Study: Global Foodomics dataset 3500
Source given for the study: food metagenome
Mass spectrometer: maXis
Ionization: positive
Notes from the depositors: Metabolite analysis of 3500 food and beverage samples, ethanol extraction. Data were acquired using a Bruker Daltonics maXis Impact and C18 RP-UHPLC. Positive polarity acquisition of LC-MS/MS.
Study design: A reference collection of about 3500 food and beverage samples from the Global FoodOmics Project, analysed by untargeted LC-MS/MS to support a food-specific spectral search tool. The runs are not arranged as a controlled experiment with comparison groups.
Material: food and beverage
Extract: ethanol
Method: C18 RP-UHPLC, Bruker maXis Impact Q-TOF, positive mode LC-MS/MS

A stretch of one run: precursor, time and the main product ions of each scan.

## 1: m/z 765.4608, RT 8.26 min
765.461 (1000)
699.424 (42)
621.041 (40)
309.274 (126)
184.073 (39)
177.111 (58)
133.089 (55)
89.063 (42)

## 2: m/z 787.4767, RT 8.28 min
787.472 (1000)
784.467 (52)
605.547 (39)
310.278 (27)
309.274 (262)
184.072 (110)
158.959 (28)
135.003 (45)
133.086 (67)
95.089 (30)

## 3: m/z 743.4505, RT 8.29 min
743.447 (1000)
359.023 (40)
310.277 (48)
309.275 (149)
137.060 (40)

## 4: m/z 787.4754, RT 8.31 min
787.474 (1000)
785.963 (32)
784.954 (38)
784.460 (54)
721.950 (29)
605.540 (26)
309.276 (178)
184.070 (55)
135.002 (41)
89.061 (35)

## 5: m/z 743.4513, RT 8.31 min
743.449 (1000)
309.277 (152)

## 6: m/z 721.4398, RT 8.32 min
721.437 (1000)
718.925 (56)
339.282 (87)
309.279 (183)
184.071 (210)
177.108 (65)
113.060 (55)

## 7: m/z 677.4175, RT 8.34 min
677.408 (137)
309.275 (30)
184.071 (1000)
184.037 (21)
135.005 (21)
125.002 (29)

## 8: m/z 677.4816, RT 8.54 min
677.482 (1000)
675.375 (15)
616.393 (39)
495.404 (15)
352.156 (23)
278.112 (29)
184.073 (129)
180.136 (16)
135.003 (23)
98.060 (13)

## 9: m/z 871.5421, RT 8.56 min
871.545 (1000)
184.071 (46)
135.005 (57)

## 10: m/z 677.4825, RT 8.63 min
677.482 (1000)
520.430 (20)
496.409 (59)
495.405 (209)
229.141 (19)
200.954 (25)
184.071 (30)
155.104 (48)
109.103 (31)

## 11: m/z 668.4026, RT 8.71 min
668.402 (1000)
312.296 (31)
311.293 (154)
309.277 (89)
200.950 (40)
135.004 (50)

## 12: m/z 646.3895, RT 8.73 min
646.390 (1000)
310.281 (16)
309.277 (91)
184.072 (38)
135.005 (18)
90.981 (22)

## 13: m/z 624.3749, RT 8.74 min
624.377 (25)
622.029 (1000)
558.017 (35)
540.005 (119)
477.990 (44)
475.992 (22)
455.986 (22)
393.969 (23)

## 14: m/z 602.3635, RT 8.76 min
602.363 (1000)
310.277 (9)
309.278 (75)
133.085 (8)
128.953 (8)
95.086 (8)

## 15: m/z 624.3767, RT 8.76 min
624.376 (20)
622.029 (1000)
558.016 (37)
540.006 (115)
477.988 (43)
475.991 (26)
393.968 (26)

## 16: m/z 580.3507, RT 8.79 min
580.350 (1000)
578.664 (13)
577.342 (9)
310.282 (12)
309.278 (54)
283.266 (6)
135.116 (7)
135.003 (16)
99.047 (7)

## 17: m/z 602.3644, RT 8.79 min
602.363 (1000)
309.273 (93)
135.001 (46)

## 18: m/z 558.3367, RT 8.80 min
558.337 (1000)
349.189 (5)
310.284 (12)
309.275 (67)
133.088 (8)

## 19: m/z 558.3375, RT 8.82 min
558.337 (1000)
311.286 (6)
310.281 (11)
309.277 (69)
135.000 (9)
133.086 (6)
124.085 (6)
121.102 (7)

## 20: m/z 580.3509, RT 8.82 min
580.349 (1000)
578.663 (64)
311.288 (51)
309.278 (182)
283.262 (34)
255.225 (67)
135.003 (35)

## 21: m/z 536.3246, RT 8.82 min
536.323 (1000)
533.824 (11)
533.335 (7)
395.205 (8)
310.282 (27)
309.276 (102)
204.085 (9)
135.003 (7)
97.105 (8)
89.061 (9)

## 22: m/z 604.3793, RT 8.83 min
604.379 (1000)
602.863 (70)
602.368 (159)
536.821 (45)
536.327 (66)
309.280 (52)
135.003 (59)

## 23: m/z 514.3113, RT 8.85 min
514.310 (1000)
310.274 (13)
309.278 (84)
165.164 (14)
135.004 (25)
111.042 (13)

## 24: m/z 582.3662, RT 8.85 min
582.365 (1000)
580.849 (84)
580.604 (28)
580.349 (162)
579.364 (32)
309.276 (68)
297.126 (27)
135.003 (55)

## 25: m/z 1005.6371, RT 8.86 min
1005.635 (1000)
601.519 (11)
310.279 (11)
309.279 (15)
308.297 (7)
306.279 (12)

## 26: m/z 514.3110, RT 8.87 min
514.310 (1000)
310.280 (40)
309.277 (178)
135.002 (79)
128.952 (26)

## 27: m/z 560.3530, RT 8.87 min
560.352 (1000)
558.834 (51)
558.336 (116)
309.276 (75)
135.005 (30)

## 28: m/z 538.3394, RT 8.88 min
538.339 (1000)
536.832 (36)
536.617 (8)
536.322 (50)
310.277 (12)
309.278 (66)
200.951 (12)
90.060 (10)

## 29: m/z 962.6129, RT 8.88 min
962.823 (5)
962.614 (509)
961.609 (1000)

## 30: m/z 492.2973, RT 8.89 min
492.296 (1000)
489.332 (45)
310.275 (45)
309.276 (163)

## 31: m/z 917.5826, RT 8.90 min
917.582 (1000)
310.279 (7)
309.276 (8)

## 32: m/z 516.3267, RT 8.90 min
516.325 (1000)
514.808 (12)
310.287 (9)
309.276 (72)
135.004 (16)
133.080 (8)

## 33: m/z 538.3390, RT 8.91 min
538.340 (1000)
536.819 (116)
536.581 (57)
536.321 (168)
311.289 (50)
309.282 (58)
200.949 (56)
135.002 (67)
128.955 (42)

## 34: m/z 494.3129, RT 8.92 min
494.311 (1000)
492.298 (16)
309.276 (58)
184.070 (19)
135.002 (24)

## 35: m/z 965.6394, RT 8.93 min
965.640 (1000)
963.600 (6)
962.608 (11)
961.688 (13)
961.595 (15)
830.544 (7)
829.541 (9)
310.280 (11)
309.276 (11)

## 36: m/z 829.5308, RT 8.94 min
829.529 (1000)
184.070 (15)
135.004 (7)

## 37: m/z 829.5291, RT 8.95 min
829.531 (1000)
747.018 (9)
184.071 (11)
135.002 (17)

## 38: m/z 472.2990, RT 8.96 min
472.297 (1000)
138.064 (201)
135.004 (416)

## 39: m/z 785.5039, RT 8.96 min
785.503 (1000)
741.465 (9)
605.548 (19)
603.528 (9)
184.072 (51)

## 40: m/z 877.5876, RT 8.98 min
877.587 (1000)
875.566 (5)
874.566 (6)
309.279 (6)

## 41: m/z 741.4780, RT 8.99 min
741.477 (1000)
739.498 (24)
402.237 (27)
158.962 (24)

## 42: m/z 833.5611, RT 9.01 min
833.561 (1000)
830.534 (8)
829.523 (7)
309.273 (6)
184.072 (5)

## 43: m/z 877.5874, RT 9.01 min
877.587 (1000)
875.565 (146)
874.554 (377)
873.551 (106)
309.275 (86)
184.074 (53)

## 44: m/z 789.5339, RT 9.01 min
789.534 (1000)
787.508 (6)
786.501 (6)
606.550 (5)
605.550 (7)
603.535 (8)
184.073 (17)

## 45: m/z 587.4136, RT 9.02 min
587.416 (1000)
585.377 (48)
584.888 (56)
584.378 (110)
558.020 (68)
135.002 (47)

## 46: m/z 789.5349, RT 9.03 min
789.535 (1000)
787.527 (5)
786.503 (5)
605.553 (12)
309.280 (5)
184.073 (33)

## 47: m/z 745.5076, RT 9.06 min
745.509 (1000)
742.480 (12)
310.283 (7)
184.071 (9)

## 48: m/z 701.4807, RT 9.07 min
701.483 (1000)
226.952 (11)
184.076 (10)

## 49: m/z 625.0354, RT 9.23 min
623.031 (173)
622.028 (1000)
558.016 (36)
540.005 (113)
477.987 (40)
475.993 (21)
455.986 (21)
393.969 (25)

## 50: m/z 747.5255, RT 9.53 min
747.524 (1000)
604.537 (36)
603.525 (68)
339.291 (64)
184.072 (180)

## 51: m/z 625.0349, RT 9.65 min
623.032 (170)
622.029 (1000)
558.018 (38)
540.006 (114)
477.989 (45)
475.992 (27)
455.986 (20)
393.970 (26)

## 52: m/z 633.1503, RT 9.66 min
633.151 (1000)
373.097 (26)
357.068 (67)
356.069 (31)
355.069 (29)
299.059 (40)
285.005 (25)
225.051 (38)
224.064 (22)
223.061 (30)

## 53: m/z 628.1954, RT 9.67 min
625.040 (344)
359.024 (210)
357.066 (255)
356.065 (414)
355.066 (1000)
299.060 (452)
285.008 (378)
266.995 (328)
225.041 (272)
223.061 (586)

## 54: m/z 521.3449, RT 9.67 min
521.344 (1000)
519.415 (155)
519.259 (142)
518.367 (145)
433.292 (302)
349.240 (143)
195.096 (195)
184.886 (160)
135.003 (238)

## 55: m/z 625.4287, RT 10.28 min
623.032 (245)
622.029 (1000)
558.015 (36)
541.009 (23)
540.005 (127)
477.988 (47)
475.992 (28)
455.986 (26)
393.969 (30)

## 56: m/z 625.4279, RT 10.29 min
623.032 (251)
622.029 (1000)
558.016 (42)
541.008 (24)
540.005 (119)
477.987 (48)
475.993 (31)
455.985 (25)
393.968 (31)

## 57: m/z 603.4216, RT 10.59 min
603.423 (1000)
601.526 (232)
601.431 (45)
600.462 (38)
515.369 (89)
493.389 (65)
409.330 (92)
321.164 (166)
195.097 (163)
123.042 (40)

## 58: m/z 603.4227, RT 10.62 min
603.423 (1000)
601.525 (623)
557.493 (59)
515.369 (89)
493.385 (84)
409.325 (79)
321.165 (117)
265.251 (66)
195.100 (121)
109.104 (51)

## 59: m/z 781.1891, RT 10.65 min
781.189 (1000)
371.103 (32)
359.025 (28)
357.065 (72)
356.070 (64)
355.069 (83)
300.058 (29)
299.058 (31)
287.004 (39)
223.060 (33)

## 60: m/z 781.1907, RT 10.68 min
781.190 (1000)
372.098 (37)
357.063 (86)
356.067 (60)
355.069 (69)
301.056 (36)
299.075 (56)
283.048 (45)
266.997 (36)
184.072 (74)
